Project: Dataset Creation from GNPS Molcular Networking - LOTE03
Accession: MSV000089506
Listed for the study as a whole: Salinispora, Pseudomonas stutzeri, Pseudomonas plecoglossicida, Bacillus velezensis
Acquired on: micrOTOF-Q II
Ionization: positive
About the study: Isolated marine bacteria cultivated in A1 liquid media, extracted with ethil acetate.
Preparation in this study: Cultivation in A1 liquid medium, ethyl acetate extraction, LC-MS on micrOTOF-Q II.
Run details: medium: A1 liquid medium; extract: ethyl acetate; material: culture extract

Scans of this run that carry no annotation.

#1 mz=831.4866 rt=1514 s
strong (>30%): 831.4878
weak (<5%): 105.0688 305.2533 307.1896 325.2613 403.2634 539.7985 581.3640 677.7191 716.0629 817.5649 827.5945 828.2974 829.1740

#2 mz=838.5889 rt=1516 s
strong (>30%): 838.5994
medium (5-30%): 121.0572 122.0695 133.0829 200.1753 275.1072 291.2238 347.2554 379.2962 459.3931 473.2114 489.1151 794.5404 823.5634

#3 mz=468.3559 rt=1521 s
strong (>30%): 103.0274 269.1036 283.1671 297.1548 451.3202
medium (5-30%): 133.0808 287.2564 289.2151 298.1706 403.0984 405.3193 406.3404 452.3507 466.3237

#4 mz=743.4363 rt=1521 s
strong (>30%): 743.4327
weak (<5%): 741.4332

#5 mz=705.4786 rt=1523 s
strong (>30%): 291.2304 335.2580 705.4690
medium (5-30%): 133.0813 273.2188 292.2383 299.1837 309.1871 317.2455 336.2496 353.2115 371.2937 579.3380 580.3380

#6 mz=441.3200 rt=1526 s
strong (>30%): 315.1823
medium (5-30%): 93.0587 107.0873 121.0717 273.2333 284.9401 291.2202 309.2362 310.1281 316.1911 331.7386 379.2629 425.3502 439.3391

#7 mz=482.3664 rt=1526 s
strong (>30%): 341.2982 359.1923 411.3274 429.3370
medium (5-30%): 95.0796 98.9825 117.0845 133.0850 227.1920 291.2244 342.3135 412.3306 430.3256 480.2935

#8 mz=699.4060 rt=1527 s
strong (>30%): 699.4049
weak (<5%): 697.4162

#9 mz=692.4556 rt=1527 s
strong (>30%): 692.4581
medium (5-30%): 103.0363 291.2410 292.2246 675.4352 676.4266 690.4781
weak (<5%): 317.2535 323.1712 335.2536 549.2841 549.4689 550.2849 657.4316

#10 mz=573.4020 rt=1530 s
strong (>30%): 291.2289 447.2547 559.3893 573.4050
medium (5-30%): 105.0689 107.0741 273.2128 277.2048 292.2250 305.2539 317.2462 359.2042 448.2585 529.3900

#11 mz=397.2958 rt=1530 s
strong (>30%): 91.0456 94.0495 99.0910 117.0758 119.0463 121.0568 271.1396 272.1694 275.2804 291.2254 333.2718 379.2966 383.2974 395.3357

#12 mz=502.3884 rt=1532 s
strong (>30%): 291.2303 359.2050 485.3445
medium (5-30%): 121.0624 133.0857 292.2335 315.1746 335.2588 360.2108 486.3476
weak (<5%): 118.0761 119.0800 271.1519 273.2167

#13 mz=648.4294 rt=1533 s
strong (>30%): 631.3989 648.4297
medium (5-30%): 103.0354 279.1456 291.2253 292.2236 335.2572 505.2630 506.2677 509.4088 632.4053 646.4423
weak (<5%): 297.1824 323.1732

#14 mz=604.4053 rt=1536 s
strong (>30%): 461.2384 587.3834 604.3983
medium (5-30%): 103.0333 291.2303 292.2354 329.1815 335.2478 455.3408 462.2340 588.3734
weak (<5%): 409.3704 569.3589 589.3689

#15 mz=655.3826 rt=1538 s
strong (>30%): 655.3795
weak (<5%): 653.3902

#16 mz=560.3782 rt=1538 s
strong (>30%): 103.0335 285.1700 291.2307 417.2075 543.3513 560.3779
medium (5-30%): 105.0658 121.0595 335.2543 353.1945 371.2053 403.2375 418.2098 544.3502

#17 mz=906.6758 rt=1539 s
strong (>30%): 115.0656 379.3907 395.2776 415.3333 488.5511 508.3003 535.3404 536.2796 639.4486 755.4484 771.5009 772.5141 891.6407
medium (5-30%): 299.2689

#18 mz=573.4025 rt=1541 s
strong (>30%): 291.2297
medium (5-30%): 121.0584 133.0819 273.2120 292.2331 335.2603 359.2015 403.2252 447.2571 448.2616 529.3804 573.3960
weak (<5%): 315.1932 336.2566

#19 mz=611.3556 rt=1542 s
strong (>30%): 611.3547
weak (<5%): 609.3600

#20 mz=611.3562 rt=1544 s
strong (>30%): 611.3535
weak (<5%): 609.3723

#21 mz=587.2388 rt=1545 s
strong (>30%): 133.0823 291.2310 447.2574 573.3976
medium (5-30%): 119.0734 121.0619 131.0686 147.0793 165.0889 177.1122 335.2568 529.3713 574.4019
weak (<5%): 91.0474

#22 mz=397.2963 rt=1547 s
strong (>30%): 103.0542 121.0573 271.1566 291.2299
medium (5-30%): 92.0577 93.0738 94.0715 107.0571 126.0340 272.1484 311.2864 339.3436 381.3255 395.3191

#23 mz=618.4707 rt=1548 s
strong (>30%): 291.2297 573.3934
medium (5-30%): 121.0612 133.0835 273.2225 292.2221 317.2395 335.2504 336.2633 359.1954 447.2628 491.2873 492.2908 574.3942

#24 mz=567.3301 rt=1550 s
strong (>30%): 567.3256
weak (<5%): 564.1987

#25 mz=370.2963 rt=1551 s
strong (>30%): 103.0471 121.0607
medium (5-30%): 91.0488 93.0741 95.0530 105.0649 107.0877 133.0837 165.0845 227.1159 324.3106 331.2126 344.0896 368.4133

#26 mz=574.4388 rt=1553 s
strong (>30%): 291.2306 403.2301 529.3691
medium (5-30%): 133.0815 273.2257 292.2313 317.2471 335.2537 342.2235 359.1974 447.2539 448.2545 530.3694 531.3862

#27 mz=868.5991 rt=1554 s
strong (>30%): 260.2152 261.2303 262.2139 297.0707 305.2418 350.2671 357.1906 399.2091 553.5790 769.4618 825.4785 852.5511
medium (5-30%): 268.1051 541.3303

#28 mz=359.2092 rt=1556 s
strong (>30%): 105.0786 108.0549 120.0499 144.0814 169.8094 287.1818 304.2547
medium (5-30%): 105.0291 107.0427 110.0464 119.0839 134.0944 341.0699 357.1240

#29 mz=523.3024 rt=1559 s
strong (>30%): 523.3002
weak (<5%): 522.9965

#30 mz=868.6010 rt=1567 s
strong (>30%): 261.2151 262.2242 306.2515 419.2805 852.5507 853.5753 868.5903
medium (5-30%): 95.0768 133.0864 263.2237 287.2310 299.2109 391.2812 854.5808

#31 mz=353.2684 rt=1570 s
strong (>30%): 91.0474 103.0548 121.0634 319.3148
medium (5-30%): 105.0612 107.0427 111.0900 117.0622 119.0922 122.0567 165.1017 292.2215 294.2676 334.2625

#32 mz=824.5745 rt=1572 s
strong (>30%): 824.5721
medium (5-30%): 261.2212 305.2459 807.5443 808.5475 809.5497
weak (<5%): 133.0863 262.2209 306.2516 309.1937 331.2620 349.2769 375.2651 393.2984

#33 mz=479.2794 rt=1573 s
strong (>30%): 479.2752
weak (<5%): 290.1659 329.1992 423.2928 465.5265 476.8049 477.2861

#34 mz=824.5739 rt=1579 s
strong (>30%): 824.5714
medium (5-30%): 261.2214 305.2449 807.5370 808.5486 809.5364
weak (<5%): 121.0595 133.0841 262.2188 287.2326 306.2438 349.2708 353.2052 375.2323

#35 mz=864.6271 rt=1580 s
strong (>30%): 247.2009 261.2434 279.1544 305.2478 307.2166 369.3053 375.2480 433.3262 453.2580 848.6274 849.5949 851.5779
medium (5-30%): 121.0923 522.3362

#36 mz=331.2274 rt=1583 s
strong (>30%): 86.0231 91.0185 107.0704 109.0997 242.0850 258.1320 266.0413 269.2374 289.2399 301.1032 315.2796 316.1212 321.1113 329.3718

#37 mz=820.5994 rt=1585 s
strong (>30%): 261.2240 305.2482 807.5400 820.5892
medium (5-30%): 121.0780 133.0860 309.1957 353.2147 423.3182 549.4924 667.4163 803.5717 804.5673 805.5751

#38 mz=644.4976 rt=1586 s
strong (>30%): 459.2789 631.4370
medium (5-30%): 261.2147 291.2349 305.2461 349.2713 403.2198 460.2841 491.2827 529.3648 555.3845
weak (<5%): 133.0869 277.2209 587.4175

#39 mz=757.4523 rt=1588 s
strong (>30%): 757.4438
medium (5-30%): 755.4297
weak (<5%): 316.1833 389.3168 391.2191 397.3406 419.2794 479.2215 529.3630 566.5088 589.4839 741.5219 754.5461 755.9303

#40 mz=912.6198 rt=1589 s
strong (>30%): 117.0821 131.0922 147.0704 261.2159 306.2531 353.2356 354.2530 398.3021 419.3155 431.0909 441.3491 717.3415 896.5923 897.6044

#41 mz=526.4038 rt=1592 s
strong (>30%): 341.1788 523.2994 524.2996
medium (5-30%): 103.0395 295.1738 327.2024 342.1798 361.2557 509.3876 510.4150
weak (<5%): 105.0687 323.1697 403.2177 508.3810

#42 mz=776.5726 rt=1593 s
strong (>30%): 763.5164 776.5682
medium (5-30%): 133.0816 261.2185 305.2440 349.2660 375.2499 441.2607 623.3672 759.5473 760.5459 761.5298
weak (<5%): 397.2512 661.4366

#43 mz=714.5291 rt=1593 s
strong (>30%): 375.2514 575.4998 697.5166 711.4160 712.4087
medium (5-30%): 115.0716 274.2015 291.2250 331.2478 389.2754 485.3437 529.3523 576.5013 698.4969

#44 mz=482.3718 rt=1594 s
strong (>30%): 103.0359 283.1694 297.1569 480.2756
medium (5-30%): 279.1414 285.2198 291.2265 298.1416 361.2485 403.3281 465.3589 466.3680 479.2875 480.4386

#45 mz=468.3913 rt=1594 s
strong (>30%): 289.2034 315.1817 329.1764 331.2194 451.3575 453.3302 466.3199
medium (5-30%): 353.2283 375.3269 388.1660 417.3155 433.3423 452.3487 465.3319

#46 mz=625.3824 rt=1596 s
strong (>30%): 427.3554 429.3665 445.3621
medium (5-30%): 331.2161 393.3462 409.3364 410.3378 411.3602 412.3586 428.3511 430.3762 446.3687 447.3686 623.3615

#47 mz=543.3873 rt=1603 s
strong (>30%): 291.2292 529.3699
medium (5-30%): 121.0615 133.0847 335.2581 403.2312 423.3110 485.3460 530.3736
weak (<5%): 105.0656 273.2071 292.2320 317.2449 441.3183

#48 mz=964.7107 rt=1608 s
strong (>30%): 948.7128 964.7106
medium (5-30%): 118.1175 291.2226 343.3335 384.3001 501.4053 515.2555 555.5395 581.4213 633.4722 829.5184 906.4050 947.7006

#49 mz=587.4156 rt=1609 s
strong (>30%): 291.2319 573.3961
medium (5-30%): 105.0677 121.0579 305.2442 335.2564 411.3574 447.2564 467.3274 574.4006
weak (<5%): 91.0465 379.2863 485.3477 529.3793

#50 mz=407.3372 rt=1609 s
strong (>30%): 93.0677 95.0504 118.0837 129.0649 271.2083 282.1721 283.2360 293.2038 316.1377 325.2558 353.2954 355.3010 362.2809 391.2513

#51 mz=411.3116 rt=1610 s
strong (>30%): 271.1514 291.2278 397.2961
medium (5-30%): 91.0425 93.0609 103.0514 107.0810 121.0610 393.2876 409.2874
weak (<5%): 135.0675 291.0637 347.3011 373.1378

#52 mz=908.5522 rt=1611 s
strong (>30%): 105.0596 106.0653 136.0790 333.1412 363.3051 379.2673 485.3523 876.4492 893.6656
medium (5-30%): 111.0512 569.3333 875.5880 894.6089 895.5591

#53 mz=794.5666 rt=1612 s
strong (>30%): 605.5369 606.5586 778.5220
medium (5-30%): 133.0903 279.1808 291.2337 323.1926 483.3597 523.4713 604.5143 607.5546 701.4580 777.4966 779.5412

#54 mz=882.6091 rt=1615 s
strong (>30%): 105.0633 115.0956 266.0980 300.2524 324.1118 355.0982 358.3094 524.4490 525.4630 532.3514 541.2856 679.3457 684.4832 867.6265

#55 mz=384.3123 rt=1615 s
strong (>30%): 91.0488 103.0459 121.0645
medium (5-30%): 93.0614 105.0653 123.0616 133.0764 277.2031 291.2397 292.2266 303.2269 305.2502 324.3142 382.3178

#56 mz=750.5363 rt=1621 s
strong (>30%): 750.5320
medium (5-30%): 425.2162 426.2180 657.4512 733.5008 734.4977 748.5263
weak (<5%): 277.2139 291.2250 317.2419 335.2540 384.3246 599.4118 658.4434

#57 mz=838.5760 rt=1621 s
strong (>30%): 838.5872
medium (5-30%): 121.0560 133.0871 273.2265 291.2352 292.2305 335.2675 439.2682 731.6641 746.4811 747.5350 821.5229 822.5582 823.5743

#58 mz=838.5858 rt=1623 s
strong (>30%): 838.5834
medium (5-30%): 291.2332 292.2360 425.2172 745.5151 746.4929 821.5988 822.5641 823.5562
weak (<5%): 262.2254 265.0915 437.2931 441.1627 485.2863

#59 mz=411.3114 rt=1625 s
strong (>30%): 121.0666 271.1506 291.2329 397.2872
medium (5-30%): 103.0459 119.0904 135.0798 272.1572 295.0712 305.2456 309.2571 315.2497 377.2945 409.3224

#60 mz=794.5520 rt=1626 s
strong (>30%): 794.5469
medium (5-30%): 605.5452 606.5505 777.5413
weak (<5%): 107.0827 121.0602 291.2289 607.5504 643.4282 644.4095 701.4857 702.4744 778.5376 779.5341

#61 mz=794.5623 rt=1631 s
strong (>30%): 794.5569
medium (5-30%): 701.4877 777.5289 778.5399
weak (<5%): 121.0623 133.0849 291.2352 292.2399 333.2404 335.2564 605.5509 606.5508 702.4886 779.5408

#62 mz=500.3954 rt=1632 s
strong (>30%): 291.2268 359.2043 485.3478 500.3926
medium (5-30%): 292.2299 311.1783 315.1751 329.1924 335.2571 399.3292 435.3362 445.3339 455.3351 486.3336

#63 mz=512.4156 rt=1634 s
strong (>30%): 291.2297 327.2013 359.2047 495.3848 499.3638
medium (5-30%): 133.0837 271.1527 301.2742 305.2440 315.1851 335.2555 355.2094 496.3823 512.4133

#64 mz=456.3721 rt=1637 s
strong (>30%): 291.2281 315.1793 441.3161
medium (5-30%): 91.0464 103.0510 105.0731 107.0628 133.0813 271.1553 285.1674 286.1834 316.1860 335.2563 454.4781

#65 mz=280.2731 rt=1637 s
strong (>30%): 91.0481 95.0887 109.0989 263.2301
medium (5-30%): 96.0763 97.0726 100.0724 105.0662 111.1179 114.0816 121.0366 121.1125 262.0773 278.2444

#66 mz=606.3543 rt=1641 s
strong (>30%): 305.2459 447.2563 587.4120 588.4171 604.4391
medium (5-30%): 121.0610 133.0837 135.0816 261.2199 306.2499 349.2718 409.2252 448.2618 589.4166

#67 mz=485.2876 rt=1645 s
strong (>30%): 91.0432 104.0572 105.0678 133.0935 134.0959 283.1697 284.1716 303.2260 315.1695 333.2423 465.3652 466.3730 467.3588 483.3040

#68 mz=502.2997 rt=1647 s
strong (>30%): 91.0444 105.0667 127.0729 133.0982 337.1965 359.2037 485.3303
medium (5-30%): 97.0587 109.0662 111.0729 149.0956 291.2343 315.1730 486.3172

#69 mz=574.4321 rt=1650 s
strong (>30%): 269.1708 291.2273 335.2588 337.1970 355.2097 481.3513 557.4032 558.4022
medium (5-30%): 292.2358 317.2482 331.2607 336.2580 356.2131 482.3582

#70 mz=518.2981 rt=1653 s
strong (>30%): 121.0629 305.2450 359.2061 499.3595
medium (5-30%): 105.0657 133.0835 261.2221 291.2301 306.2477 315.1794 349.2749 355.2084 360.2077 500.3619

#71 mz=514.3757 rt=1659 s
strong (>30%): 121.0612 291.2315 305.2452 355.2112 359.2053 499.3613
medium (5-30%): 91.0480 105.0661 107.0480 133.0826 335.2563 360.2086 373.2197 500.3654

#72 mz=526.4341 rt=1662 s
strong (>30%): 357.2749
medium (5-30%): 327.2007 339.2684 353.2948 358.2817 375.3044 509.4007 526.4371
weak (<5%): 105.0691 283.1730 291.2357 311.1742 328.2012 510.4070

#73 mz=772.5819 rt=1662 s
strong (>30%): 772.5705
medium (5-30%): 115.0689 389.3311 405.2443 423.3008 603.5127 755.5374 756.5450 757.5988
weak (<5%): 97.0598 289.2177 374.3020 429.3708 484.3751

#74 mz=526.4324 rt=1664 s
strong (>30%): 327.2022 357.2776 509.4019
medium (5-30%): 107.0822 271.1482 291.2273 311.1862 339.2648 353.3071 358.2843 375.2904 510.4077 511.3681 526.4290

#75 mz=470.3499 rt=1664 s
strong (>30%): 121.0619 291.2302 311.1841 315.1795 329.1951 455.3364
medium (5-30%): 91.0475 101.0558 103.0501 105.0643 107.0487 133.0835 292.2343 305.2451

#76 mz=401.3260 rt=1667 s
strong (>30%): 277.2130 295.2249 365.3002
medium (5-30%): 93.0601 95.0788 278.2166 281.2061 291.2464 296.2248 347.2884 366.3083 367.3200 399.2987
weak (<5%): 273.2025

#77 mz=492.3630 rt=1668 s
strong (>30%): 122.0499 133.1000 140.0683 271.2678 273.2393 291.2443 307.2710 335.2098 350.2810 352.3250 357.1448 428.1048 459.3122 490.4201

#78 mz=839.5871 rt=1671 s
strong (>30%): 401.2400 839.5862
medium (5-30%): 100.0372 102.0828 283.1179 374.2835 402.2382 423.2960 424.2774 434.2527 439.3518 441.3414 489.3011 640.4682

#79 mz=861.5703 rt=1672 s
strong (>30%): 320.1448 352.2044 375.9924 392.2976 420.2366 535.3983 537.4575 579.3046 589.3492 590.3439 606.3300 606.5165 607.3229 840.5519

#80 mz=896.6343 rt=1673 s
strong (>30%): 121.0652 292.2447 306.2281 319.1803 335.2917 384.1498 385.2519 429.2142 429.3111 600.3279 632.3248 645.3343 747.5302 882.5786

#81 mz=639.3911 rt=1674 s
strong (>30%): 639.3839
weak (<5%): 255.2413 291.2302 335.2918 352.3210 369.3455 411.3535 443.3715 621.4218 623.4310 624.3895 636.3694 636.5287 637.3997

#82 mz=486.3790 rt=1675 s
strong (>30%): 305.2452 311.1804 329.1935 469.3458
medium (5-30%): 91.0466 121.0624 261.2164 287.2392 291.2311 306.2487 315.1753 335.2556 345.2761 470.3511

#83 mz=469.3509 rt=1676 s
strong (>30%): 291.2298 315.1811
medium (5-30%): 91.0459 105.0649 107.0485 118.0913 121.0626 305.2453 311.1866 329.2004 335.2448 437.3239 455.3343
weak (<5%): 133.0831

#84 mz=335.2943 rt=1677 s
strong (>30%): 93.0747 95.0665 121.0561 289.2202 291.2529 292.2624 299.2507 300.2661 316.2876 317.2689 319.2668 320.3612 333.1994 333.3103

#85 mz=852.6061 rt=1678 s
strong (>30%): 291.2292 836.5883 852.5991
medium (5-30%): 279.1555 292.2395 305.2359 335.2661 575.3350 644.4601 692.6527 701.4709 702.4651 703.4794 837.5910

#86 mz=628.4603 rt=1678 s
strong (>30%): 411.3553 429.2309 429.3600 628.4639
medium (5-30%): 103.0357 393.3454 411.2241 412.3656 430.2351 430.3665 610.5763 611.4614 625.4064
weak (<5%): 341.1904

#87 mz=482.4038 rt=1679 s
strong (>30%): 273.2328 283.1781 465.3763
medium (5-30%): 103.0764 274.2282 284.1752 291.2257 305.2425 331.2812 335.2598 407.3275 466.3837 469.3452 480.4403

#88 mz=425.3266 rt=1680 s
strong (>30%): 423.3052
medium (5-30%): 91.0511 101.0558 121.0593 271.1458 285.1696 291.2345
weak (<5%): 103.0527 119.0716 267.1638 283.1473 305.2474 352.2962 410.3514

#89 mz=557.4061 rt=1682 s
strong (>30%): 291.2282 305.2582 403.2366 543.3845
medium (5-30%): 287.2427 289.2419 292.2266 335.2603 349.2622 355.2169 423.3116 441.2994 467.3349 555.4337

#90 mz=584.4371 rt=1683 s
strong (>30%): 385.2068
medium (5-30%): 103.0352 287.2572 339.2058 341.1903 367.1929 386.2091 567.4154 581.3938 584.4333
weak (<5%): 299.2511 327.2820 551.4846 582.4082

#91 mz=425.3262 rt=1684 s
strong (>30%): 423.3030
medium (5-30%): 91.0464 93.0625 105.0651 121.0593 271.1515 285.1708 291.2314 411.3104
weak (<5%): 261.2168 283.1702 305.2339 352.3154 365.1789
